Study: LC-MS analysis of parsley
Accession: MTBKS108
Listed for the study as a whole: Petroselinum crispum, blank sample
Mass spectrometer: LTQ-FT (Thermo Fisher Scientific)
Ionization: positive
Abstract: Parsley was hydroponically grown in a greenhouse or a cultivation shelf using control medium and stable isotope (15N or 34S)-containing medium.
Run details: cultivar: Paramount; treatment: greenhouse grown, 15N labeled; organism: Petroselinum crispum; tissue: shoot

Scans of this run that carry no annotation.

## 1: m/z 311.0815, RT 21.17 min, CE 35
<pre>
	144.872[2]
	162.943[25]
	171.096[14]
	180.964[100]
	189.025[18]
	234.996[17]
	293.056[16]
</pre>

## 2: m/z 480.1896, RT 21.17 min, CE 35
<pre>
	147.084[3]
	147.982[6]
	165.023[17]
	165.958[15]
	183.018[100]
	184.058[79]
	461.117[3]
	461.985[5]
</pre>

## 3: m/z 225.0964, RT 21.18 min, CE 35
<pre>
	86.961[4]
	118.984[6]
	120.997[5]
	160.932[4]
	179.026[2]
	188.986[3]
	206.937[100]
	209.053[5]
</pre>

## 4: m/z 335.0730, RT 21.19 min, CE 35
<pre>
	130.967[14]
	172.071[17]
	173.106[22]
	205.013[15]
	218.943[13]
	288.990[24]
	291.257[15]
	307.110[13]
	316.036[48]
	317.111[100]
</pre>

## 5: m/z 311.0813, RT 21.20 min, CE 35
<pre>
	144.999[3]
	162.933[25]
	171.106[16]
	180.967[100]
	189.072[23]
	235.068[19]
	275.028[3]
	293.111[17]
</pre>

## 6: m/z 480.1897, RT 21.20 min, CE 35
<pre>
	137.117[3]
	147.011[5]
	147.897[2]
	165.050[16]
	166.017[8]
	182.984[100]
	184.043[68]
	336.144[3]
	462.157[4]
</pre>

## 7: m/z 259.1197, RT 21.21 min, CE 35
<pre>
	86.987[3]
	99.075[15]
	100.867[10]
	114.987[25]
	127.018[2]
	156.980[100]
	213.045[6]
	215.190[4]
	231.163[3]
	241.091[7]
</pre>

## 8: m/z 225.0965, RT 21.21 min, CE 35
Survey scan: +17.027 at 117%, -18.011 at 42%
<pre>
	86.983[5]
	118.982[7]
	120.835[3]
	136.933[2]
	160.908[5]
	179.039[3]
	189.033[3]
	206.989[100]
	208.929[3]
</pre>

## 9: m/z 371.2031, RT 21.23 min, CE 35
<pre>
	133.157[100]
	165.074[5]
	182.970[5]
	209.177[8]
	240.997[5]
	309.296[6]
	313.282[7]
	341.173[5]
	353.050[29]
	355.183[5]
</pre>

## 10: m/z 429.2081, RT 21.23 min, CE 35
<pre>
	132.966[100]
	135.083[5]
	175.041[3]
	271.306[3]
	323.290[7]
	367.075[3]
	369.012[4]
	385.130[7]
	393.068[10]
	410.964[79]
</pre>

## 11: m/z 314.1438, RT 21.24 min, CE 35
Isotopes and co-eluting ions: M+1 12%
<pre>
	133.170[21]
	134.922[69]
	136.007[28]
	268.921[21]
	271.039[37]
	273.331[9]
	274.092[18]
	297.096[100]
	297.841[98]
	300.263[20]
</pre>

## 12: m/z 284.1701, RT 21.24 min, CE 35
<pre>
	94.917[16]
	108.994[18]
	135.119[14]
	237.850[21]
	238.984[30]
	248.211[21]
	248.924[100]
	266.026[63]
	268.073[14]
	270.137[87]
</pre>

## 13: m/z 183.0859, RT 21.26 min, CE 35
<pre>
	136.988[20]
	147.043[11]
	164.935[100]
</pre>

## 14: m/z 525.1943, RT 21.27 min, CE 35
<pre>
	165.815[6]
	182.157[8]
	183.165[100]
	184.069[48]
	275.970[4]
	383.959[7]
	427.831[28]
	481.342[5]
	507.877[38]
	517.118[7]
</pre>

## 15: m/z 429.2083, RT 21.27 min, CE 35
<pre>
	133.095[100]
	253.285[5]
	296.967[9]
	323.077[14]
	366.872[6]
	368.819[10]
	385.064[11]
	393.218[15]
	411.019[87]
	412.057[5]
</pre>

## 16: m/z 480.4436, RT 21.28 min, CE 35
<pre>
	137.070[7]
	138.062[3]
	147.908[3]
	164.956[26]
	166.043[22]
	183.006[100]
	184.018[80]
	462.038[5]
</pre>

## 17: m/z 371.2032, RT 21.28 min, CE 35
<pre>
	133.069[100]
	177.191[9]
	221.099[4]
	238.879[7]
	265.307[5]
	309.180[5]
	327.059[4]
	341.306[6]
	353.124[16]
	355.170[15]
</pre>

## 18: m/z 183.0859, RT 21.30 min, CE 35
<pre>
	129.022[2]
	137.008[19]
	146.981[11]
	164.957[100]
</pre>

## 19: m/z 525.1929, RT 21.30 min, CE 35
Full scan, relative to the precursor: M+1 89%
<pre>
	164.957[18]
	165.950[6]
	182.999[100]
	184.052[66]
	333.835[19]
	396.045[12]
	421.739[8]
	505.218[10]
	507.593[4]
	508.230[5]
</pre>

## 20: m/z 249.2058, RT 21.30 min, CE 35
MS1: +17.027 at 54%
<pre>
	100.934[4]
	114.880[31]
	116.928[8]
	134.986[4]
	150.954[3]
	172.940[100]
	189.000[4]
	203.084[6]
	204.893[3]
	230.993[35]
</pre>

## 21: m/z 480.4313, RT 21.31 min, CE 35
<pre>
	137.132[2]
	138.034[3]
	146.966[4]
	147.957[3]
	165.127[18]
	166.029[6]
	183.015[100]
	184.016[55]
	462.182[6]
</pre>

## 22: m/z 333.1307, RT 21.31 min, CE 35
<pre>
	152.968[6]
	171.030[8]
	315.179[100]
</pre>

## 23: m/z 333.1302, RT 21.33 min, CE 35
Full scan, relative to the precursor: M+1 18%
<pre>
	109.107[2]
	152.969[6]
	171.063[8]
	315.126[100]
</pre>

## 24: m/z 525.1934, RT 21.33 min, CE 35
<pre>
	165.079[42]
	180.987[9]
	183.009[100]
	184.063[98]
	322.042[9]
	349.968[9]
	384.240[14]
	428.037[16]
	490.149[8]
	507.528[8]
</pre>

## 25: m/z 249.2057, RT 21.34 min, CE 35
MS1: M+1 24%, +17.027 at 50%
<pre>
	100.922[8]
	115.006[32]
	116.986[18]
	134.991[7]
	151.002[8]
	173.117[100]
	174.859[11]
	189.080[8]
	203.057[8]
	231.048[56]
</pre>

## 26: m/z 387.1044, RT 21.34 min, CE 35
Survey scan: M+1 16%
<pre>
	136.978[4]
	165.048[13]
	182.989[100]
	205.143[3]
	225.229[3]
	314.273[3]
	368.254[4]
	369.258[4]
	384.466[2]
</pre>

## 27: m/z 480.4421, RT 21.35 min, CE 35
<pre>
	137.096[3]
	137.942[2]
	164.975[19]
	165.978[11]
	182.986[100]
	184.107[71]
	314.104[3]
	433.973[3]
	461.932[7]
</pre>

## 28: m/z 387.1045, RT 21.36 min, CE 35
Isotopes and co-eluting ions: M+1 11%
<pre>
	137.010[5]
	165.059[10]
	183.053[100]
	204.998[4]
	325.092[2]
	340.697[11]
	351.425[4]
	369.243[9]
</pre>

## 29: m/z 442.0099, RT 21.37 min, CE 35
<pre>
	177.051[28]
	259.229[31]
	276.114[29]
	318.046[35]
	338.313[100]
	346.126[31]
	370.086[64]
	383.140[74]
	396.040[64]
	423.824[37]
</pre>

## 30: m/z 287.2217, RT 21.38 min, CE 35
<pre>
	124.959[94]
	155.007[21]
	174.924[23]
	203.040[62]
	222.993[20]
	224.940[51]
	241.018[21]
	244.984[12]
	245.911[18]
	269.174[100]
</pre>

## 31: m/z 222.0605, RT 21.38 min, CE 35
<pre>
	123.042[4]
	152.049[18]
	168.941[7]
	176.058[6]
	186.786[100]
	194.098[3]
	204.066[20]
	204.945[12]
</pre>

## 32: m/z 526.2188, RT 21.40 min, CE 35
<pre>
	183.026[89]
	184.007[100]
	270.320[7]
	305.981[13]
	327.290[11]
	345.742[7]
	383.960[8]
	428.073[12]
	506.154[8]
	507.945[23]
</pre>

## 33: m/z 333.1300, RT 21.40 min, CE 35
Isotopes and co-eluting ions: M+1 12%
<pre>
	152.981[4]
	153.972[4]
	171.038[5]
	172.100[4]
	315.268[14]
	316.159[100]
</pre>

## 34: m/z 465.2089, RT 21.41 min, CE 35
<pre>
	137.052[5]
	165.033[7]
	183.089[100]
	447.182[4]
</pre>

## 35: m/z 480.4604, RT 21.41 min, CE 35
<pre>
	146.897[4]
	148.094[7]
	164.997[25]
	166.152[5]
	183.023[100]
	184.028[59]
	436.076[4]
	452.315[4]
	462.051[11]
	462.987[9]
</pre>

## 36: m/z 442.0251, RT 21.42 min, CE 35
<pre>
	133.126[33]
	256.147[52]
	262.219[41]
	294.711[43]
	311.824[29]
	324.196[25]
	335.237[49]
	345.964[27]
	398.337[42]
	424.174[100]
</pre>

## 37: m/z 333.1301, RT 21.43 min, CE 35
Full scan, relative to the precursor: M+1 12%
<pre>
	152.947[4]
	153.981[4]
	170.987[5]
	172.038[4]
	315.232[18]
	316.137[100]
</pre>

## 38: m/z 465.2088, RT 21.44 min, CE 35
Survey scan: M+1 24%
<pre>
	136.870[3]
	164.992[8]
	182.948[100]
	283.133[3]
	419.202[3]
	447.240[6]
</pre>

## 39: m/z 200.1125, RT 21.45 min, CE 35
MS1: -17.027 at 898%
<pre>
	82.888[14]
	97.898[18]
	112.028[18]
	120.956[17]
	140.148[13]
	153.935[26]
	158.985[50]
	171.990[27]
	181.898[100]
	183.035[87]
</pre>

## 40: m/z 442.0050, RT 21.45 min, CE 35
<pre>
	149.156[24]
	275.125[33]
	294.145[38]
	350.097[30]
	362.014[35]
	396.115[100]
	398.095[57]
	423.145[54]
	423.989[40]
	426.402[41]
</pre>

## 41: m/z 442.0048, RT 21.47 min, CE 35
<pre>
	148.959[35]
	244.085[12]
	346.144[33]
	349.312[16]
	367.943[16]
	369.250[41]
	369.885[16]
	379.395[13]
	398.120[25]
	423.797[100]
</pre>

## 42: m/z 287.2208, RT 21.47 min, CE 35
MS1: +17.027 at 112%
<pre>
	124.049[10]
	124.986[74]
	156.958[10]
	174.855[12]
	202.992[100]
	225.025[21]
	240.956[17]
	245.105[10]
	269.128[53]
	269.979[12]
</pre>

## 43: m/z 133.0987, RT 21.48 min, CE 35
<pre>
	86.954[100]
</pre>

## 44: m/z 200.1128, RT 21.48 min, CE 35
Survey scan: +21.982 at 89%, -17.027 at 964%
<pre>
	72.013[15]
	98.044[19]
	111.010[12]
	153.871[20]
	159.027[52]
	164.063[28]
	171.972[11]
	182.084[100]
	183.035[91]
	191.112[17]
</pre>

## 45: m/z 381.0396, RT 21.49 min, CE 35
<pre>
	200.819[15]
	218.954[14]
	249.163[20]
	290.800[12]
	320.864[13]
	335.191[11]
	336.969[21]
	343.778[11]
	350.884[10]
	363.086[100]
</pre>

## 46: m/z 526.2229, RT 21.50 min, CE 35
<pre>
	164.966[14]
	166.053[12]
	183.144[100]
	184.151[87]
	287.815[8]
	390.985[7]
	406.112[17]
	428.109[7]
	467.077[8]
	507.829[12]
</pre>

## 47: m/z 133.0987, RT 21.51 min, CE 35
<pre>
	86.964[100]
</pre>

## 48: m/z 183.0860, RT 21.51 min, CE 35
<pre>
	138.009[22]
	165.998[100]
</pre>

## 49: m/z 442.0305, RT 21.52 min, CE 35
<pre>
	322.153[28]
	334.368[24]
	353.059[20]
	367.685[25]
	368.798[21]
	370.280[40]
	395.895[100]
	405.498[31]
	406.741[21]
	424.077[90]
</pre>

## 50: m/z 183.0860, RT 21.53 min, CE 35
<pre>
	129.030[2]
	137.015[20]
	141.911[2]
	146.998[13]
	164.949[100]
</pre>

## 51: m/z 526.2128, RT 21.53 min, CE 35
<pre>
	165.050[8]
	166.046[11]
	183.017[100]
	184.153[99]
	300.197[18]
	301.974[10]
	303.939[11]
	349.902[12]
	364.155[13]
	427.913[10]
</pre>

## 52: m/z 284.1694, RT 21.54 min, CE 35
<pre>
	122.996[28]
	135.114[24]
	238.104[21]
	242.140[26]
	247.159[36]
	248.188[36]
	248.976[62]
	265.021[26]
	266.299[91]
	270.154[100]
</pre>

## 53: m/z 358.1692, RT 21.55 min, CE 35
<pre>
	106.078[4]
	294.891[4]
	312.163[6]
	340.402[100]
</pre>

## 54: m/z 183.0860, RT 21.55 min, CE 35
<pre>
	137.004[3]
	137.954[23]
	165.959[100]
</pre>

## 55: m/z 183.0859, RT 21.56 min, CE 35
<pre>
	129.003[2]
	137.122[19]
	141.866[3]
	146.998[13]
	164.949[100]
</pre>

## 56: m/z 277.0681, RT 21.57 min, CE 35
<pre>
	130.979[3]
	137.109[3]
	146.976[2]
	185.066[2]
	205.005[3]
	231.036[14]
	233.139[2]
	235.213[100]
	248.911[4]
	259.115[21]
</pre>

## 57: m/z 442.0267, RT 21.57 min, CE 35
<pre>
	177.217[26]
	223.153[34]
	337.772[24]
	367.755[63]
	370.034[67]
	396.076[65]
	406.417[64]
	409.485[33]
	422.990[39]
	424.022[100]
</pre>

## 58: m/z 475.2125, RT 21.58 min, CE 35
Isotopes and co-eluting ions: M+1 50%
<pre>
	183.167[100]
	240.277[45]
	275.114[52]
	293.007[58]
	306.771[41]
	312.840[51]
	377.434[32]
	408.225[34]
	415.288[51]
	429.066[33]
</pre>

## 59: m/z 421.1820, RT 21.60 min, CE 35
<pre>
	137.052[8]
	147.029[2]
	164.938[15]
	182.998[100]
</pre>

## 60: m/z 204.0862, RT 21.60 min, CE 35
<pre>
	113.993[65]
	125.924[51]
	137.958[29]
	143.943[34]
	145.036[90]
	156.017[25]
	163.050[62]
	168.012[100]
	186.074[81]
	187.049[37]
</pre>
